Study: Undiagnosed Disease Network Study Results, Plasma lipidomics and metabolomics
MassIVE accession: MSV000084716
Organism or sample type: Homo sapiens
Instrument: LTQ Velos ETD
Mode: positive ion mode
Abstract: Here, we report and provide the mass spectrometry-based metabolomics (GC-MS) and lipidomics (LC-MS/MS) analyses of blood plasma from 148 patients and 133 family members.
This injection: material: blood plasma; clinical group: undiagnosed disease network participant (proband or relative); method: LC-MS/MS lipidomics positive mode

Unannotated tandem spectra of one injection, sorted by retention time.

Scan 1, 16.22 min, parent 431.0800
341.0041 [174];
342.0186 [211];
342.9915 [1000];
360.9668 [138]

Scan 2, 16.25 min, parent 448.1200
91.8768 [44];
109.1058 [48];
114.1413 [47];
131.1187 [46];
147.0649 [103];
149.0446 [315];
149.0626 [53];
150.0428 [87];
151.0412 [110];
324.9684 [69];
326.9831 [56];
327.9780 [57];
338.6856 [58];
342.0153 [240];
343.0142 [490];
344.0150 [1000];
344.9907 [44];
360.0304 [141];
361.0253 [280];
362.0257 [705];
380.7927 [51];
432.0445 [49]

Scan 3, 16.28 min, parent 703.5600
184.0101 [1000];
185.0087 [302];
185.9950 [130];
684.5361 [46];
685.5147 [122]

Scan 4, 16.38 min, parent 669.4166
252.0960 [61];
542.5939 [42];
543.7026 [89];
544.5288 [212];
545.5039 [160];
595.3464 [58];
611.3627 [1000];
613.4704 [95];
616.4448 [45];
633.7106 [115];
651.5341 [155];
660.4752 [87]

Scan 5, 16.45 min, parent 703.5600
183.9916 [1000];
185.0026 [327];
185.9958 [117];
685.5079 [141]

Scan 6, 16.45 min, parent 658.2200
163.0603 [62];
237.0792 [1000];
238.0796 [321];
239.0757 [420];
311.0977 [54]

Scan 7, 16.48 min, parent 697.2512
262.2107 [48];
311.3001 [46];
516.3237 [537];
517.5250 [351];
519.4954 [49];
534.4573 [241];
535.4172 [111];
638.3463 [1000];
678.5822 [76];
679.4057 [125];
680.3891 [48]

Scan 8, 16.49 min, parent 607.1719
147.0654 [42];
149.0446 [187];
163.0603 [1000];
181.0709 [181];
207.0320 [69];
221.0842 [94];
225.0426 [161];
237.0791 [577];
241.0375 [46];
281.0508 [311];
299.0612 [195];
311.0976 [231];
341.0172 [62];
385.1163 [41]

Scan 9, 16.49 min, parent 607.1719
132.9480 [92];
148.9593 [71];
163.0102 [789];
180.9462 [53];
206.9967 [44];
237.0285 [1000];
281.1333 [57];
311.0744 [878];
355.0659 [42];
385.0805 [748];
429.0717 [44]

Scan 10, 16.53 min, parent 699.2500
183.1138 [47];
309.1778 [54];
357.1795 [120];
467.3273 [49];
492.3674 [64];
507.2596 [44];
515.4133 [144];
518.5630 [174];
519.7556 [76];
535.6598 [97];
536.5922 [101];
584.5273 [167];
587.5522 [53];
591.3613 [63];
602.6953 [233];
623.6100 [49];
633.3372 [92];
639.5135 [1000];
640.6815 [331];
664.3021 [96];
669.6895 [44];
681.0883 [194];
682.2366 [96];
688.6112 [156]

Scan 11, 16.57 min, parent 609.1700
147.0649 [41];
149.0448 [233];
163.0603 [1000];
164.0612 [92];
165.0570 [205];
181.0707 [166];
207.0329 [61];
221.0849 [57];
223.0807 [45];
225.0426 [132];
227.0421 [45];
237.0791 [438];
238.0804 [149];
239.0757 [213];
281.0514 [200];
282.0514 [75];
283.0483 [122];
299.0609 [102];
300.0611 [42];
301.0582 [100];
311.0975 [128];
312.0977 [45];
313.0953 [104];
361.0227 [43]

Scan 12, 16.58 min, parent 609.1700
132.9420 [70];
149.0198 [77];
163.0433 [1000];
163.9364 [223];
165.0682 [214];
181.0460 [78];
206.9688 [82];
237.0050 [748];
238.0338 [343];
239.0228 [397];
281.9711 [40];
283.0750 [43];
311.0312 [665];
312.0181 [253];
313.0384 [472];
355.0055 [46];
385.0206 [359];
386.1445 [269];
387.0383 [661];
431.0178 [56];
590.5038 [58];
591.3668 [126];
592.3999 [55]

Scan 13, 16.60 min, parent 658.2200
163.0604 [77];
237.0791 [1000];
238.0796 [287];
239.0757 [396];
311.0974 [45]

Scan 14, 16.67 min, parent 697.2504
110.9941 [44];
112.1479 [42];
116.9700 [43];
146.9813 [130];
152.0069 [44];
152.8470 [48];
162.9341 [44];
180.1329 [47];
181.0808 [51];
237.1238 [47];
262.2531 [119];
272.9511 [45];
294.7339 [45];
320.0309 [42];
327.8476 [46];
359.7924 [48];
370.8070 [46];
443.2323 [132];
463.3094 [46];
465.4897 [46];
514.4589 [1000];
521.8589 [44];
533.2321 [44];
562.5376 [47];
629.3876 [43];
638.4521 [442];
661.0656 [54];
663.2739 [62]

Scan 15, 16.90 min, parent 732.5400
184.0360 [1000];
185.0333 [309];
186.0415 [107]

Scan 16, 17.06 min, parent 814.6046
146.9816 [471];
150.1226 [47];
160.8973 [43];
181.0408 [46];
181.7806 [46];
184.0731 [877];
195.1797 [48];
230.7874 [45];
288.8317 [60];
341.2713 [47];
609.4894 [194];
631.4694 [1000];
755.4618 [73];
759.6219 [47];
782.2613 [64]

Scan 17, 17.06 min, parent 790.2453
146.9818 [74];
149.0443 [85];
184.0731 [1000];
223.0629 [104];
225.0420 [48];
237.0791 [382];
266.9988 [71];
281.0507 [221];
285.0095 [170];
299.0607 [149];
341.0174 [268];
355.0695 [592];
359.0278 [162];
415.0370 [54];
429.0876 [70];
607.4683 [66]

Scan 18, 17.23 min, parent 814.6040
95.0853 [49];
119.0849 [41];
146.9816 [317];
184.0730 [318];
203.1801 [40];
341.3041 [96];
342.3069 [141];
343.3095 [49];
609.4874 [198];
629.5399 [215];
631.4687 [1000];
755.4605 [186];
796.5786 [75]

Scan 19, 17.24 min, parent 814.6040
627.5217 [82];
628.6259 [112];
629.5435 [619];
631.4260 [84];
755.4857 [512];
756.5349 [1000];
796.6228 [40]

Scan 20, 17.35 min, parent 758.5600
183.9743 [1000];
184.9635 [260];
185.9668 [114]

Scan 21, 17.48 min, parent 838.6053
500.2871 [61];
653.5048 [1000];
753.4612 [50];
778.5341 [685];
779.7451 [174];
780.5073 [385];
806.5280 [41]

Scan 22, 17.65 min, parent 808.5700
183.9799 [1000];
184.9545 [170];
624.4329 [76];
747.4223 [133];
748.3979 [586];
749.4771 [180]

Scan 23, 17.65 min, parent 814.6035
104.1071 [45];
124.9994 [67];
184.0730 [1000];
502.3283 [315];
503.3334 [150];
524.3071 [70];
796.5785 [41]

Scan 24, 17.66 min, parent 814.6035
502.3092 [74];
503.2686 [44];
629.5882 [96];
673.2406 [121];
674.1051 [129];
755.5398 [97];
756.5046 [1000]

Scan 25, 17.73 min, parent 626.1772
149.0447 [83];
163.0604 [71];
221.0842 [186];
237.0793 [267];
239.0949 [57];
266.9987 [61];
281.0510 [175];
285.0095 [108];
299.0614 [108];
355.0696 [1000];
371.0646 [72];
400.9840 [117];
415.0365 [96]

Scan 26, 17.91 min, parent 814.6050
184.0730 [1000];
200.2184 [44];
356.9963 [41];
364.7125 [47];
500.3173 [58];
578.4470 [40];
671.3491 [49];
698.7392 [43];
796.5603 [57]

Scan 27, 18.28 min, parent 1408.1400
703.5586 [958];
704.4984 [1000];
705.4331 [207];
718.5024 [42];
886.5574 [561];
887.5383 [794];
888.5104 [182]

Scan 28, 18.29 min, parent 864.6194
520.5858 [69];
521.5752 [110];
522.5945 [151];
540.4716 [92];
703.6091 [95];
806.5917 [1000];
846.5980 [807]

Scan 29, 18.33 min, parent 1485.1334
703.4813 [493];
782.5208 [918];
796.4855 [80];
965.5706 [1000]

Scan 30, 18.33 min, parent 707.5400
184.0506 [1000];
185.0226 [234];
186.0340 [191];
187.0396 [64];
689.6195 [51]

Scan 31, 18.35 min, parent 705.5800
124.9995 [43];
184.0729 [1000];
185.0766 [270];
186.0773 [111]

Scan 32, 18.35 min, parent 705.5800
184.0118 [1000];
185.0199 [268];
185.9919 [110];
686.5400 [43];
687.5175 [128]

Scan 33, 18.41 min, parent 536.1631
147.0656 [152];
149.0448 [469];
167.0554 [54];
221.0843 [144];
223.0637 [105];
281.0511 [1000];
299.0615 [647];
326.9657 [124];
341.0175 [155];
344.9763 [146];
359.0285 [105];
415.0368 [520]

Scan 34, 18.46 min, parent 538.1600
147.0655 [265];
149.0447 [796];
150.0435 [111];
151.0413 [224];
167.0552 [84];
221.0842 [147];
223.0656 [131];
225.0574 [66];
239.0944 [52];
281.0508 [837];
282.0512 [391];
283.0480 [1000];
299.0612 [567];
300.0615 [244];
301.0587 [692];
326.9632 [78];
327.9656 [60];
328.9631 [191];
341.0176 [78];
342.0170 [57];
343.0148 [199];
344.9750 [99];
345.9760 [72];
346.9738 [237];
361.0257 [140];
415.0369 [89];
416.0370 [122];
417.0345 [783]

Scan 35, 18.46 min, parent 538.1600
281.0007 [86];
281.9981 [42];
283.0103 [104];
505.0383 [410];
521.0113 [1000]

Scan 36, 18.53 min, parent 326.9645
78.9937 [47];
89.0146 [164];
95.1174 [133];
97.0324 [69];
98.9088 [47];
133.0389 [128];
141.1382 [558];
151.0425 [198];
156.0454 [217];
167.1020 [75];
177.0327 [184];
183.0753 [70];
212.0009 [257];
215.0420 [162];
216.8950 [216];
219.0952 [154];
248.2591 [58];
253.0517 [64];
265.1787 [219];
267.3374 [284];
269.1657 [144];
272.0461 [75];
280.2678 [87];
290.1468 [83];
308.1722 [106];
309.2274 [1000];
310.1633 [150]

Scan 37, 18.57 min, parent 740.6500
184.0223 [1000];
185.0284 [230];
186.0213 [78];
599.4456 [147];
722.6199 [127]

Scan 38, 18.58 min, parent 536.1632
147.0654 [154];
149.0446 [476];
167.0551 [61];
221.0840 [139];
223.0634 [97];
239.0943 [40];
281.0507 [1000];
299.0611 [640];
326.9651 [129];
341.0170 [156];
344.9756 [145];
359.0282 [107];
415.0363 [538]

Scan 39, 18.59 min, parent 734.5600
184.0362 [1000];
185.0655 [255];
186.1159 [99];
685.1135 [142]

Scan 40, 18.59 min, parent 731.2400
184.0531 [1000];
185.0466 [163];
682.1406 [274];
712.5747 [139]

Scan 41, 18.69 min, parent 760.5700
184.0270 [1000];
185.0427 [278];
186.0270 [129];
701.5208 [125]

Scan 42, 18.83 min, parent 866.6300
355.1994 [60];
808.4938 [1000];
817.0667 [121]

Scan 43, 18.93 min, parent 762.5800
124.9996 [50];
184.0731 [1000];
185.0767 [435];
186.0775 [458];
187.0811 [101]

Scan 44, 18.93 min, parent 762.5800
184.0428 [1000];
185.0389 [591];
186.0372 [575];
187.0003 [122]

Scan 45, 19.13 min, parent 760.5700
184.0374 [1000];
185.0153 [308];
186.0025 [130]

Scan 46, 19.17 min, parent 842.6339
146.9816 [111];
184.0730 [1000];
637.5157 [65];
659.5012 [300];
783.4902 [54]

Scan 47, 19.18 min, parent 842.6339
184.0630 [103];
659.5058 [92];
783.4311 [860];
784.5040 [1000]

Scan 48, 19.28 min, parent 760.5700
184.0172 [1000];
185.0060 [263];
185.9897 [101]

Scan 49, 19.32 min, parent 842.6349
184.1391 [56];
659.4984 [106];
776.5341 [59];
782.4967 [46];
783.4102 [1000];
784.5031 [948];
810.4379 [99]

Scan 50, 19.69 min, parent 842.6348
184.0444 [117];
550.4203 [61];
701.3394 [60];
701.9980 [57];
782.5451 [50];
783.4504 [481];
784.5317 [1000];
810.5109 [77]

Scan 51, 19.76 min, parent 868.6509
808.3859 [61];
809.5178 [129];
810.6415 [1000]
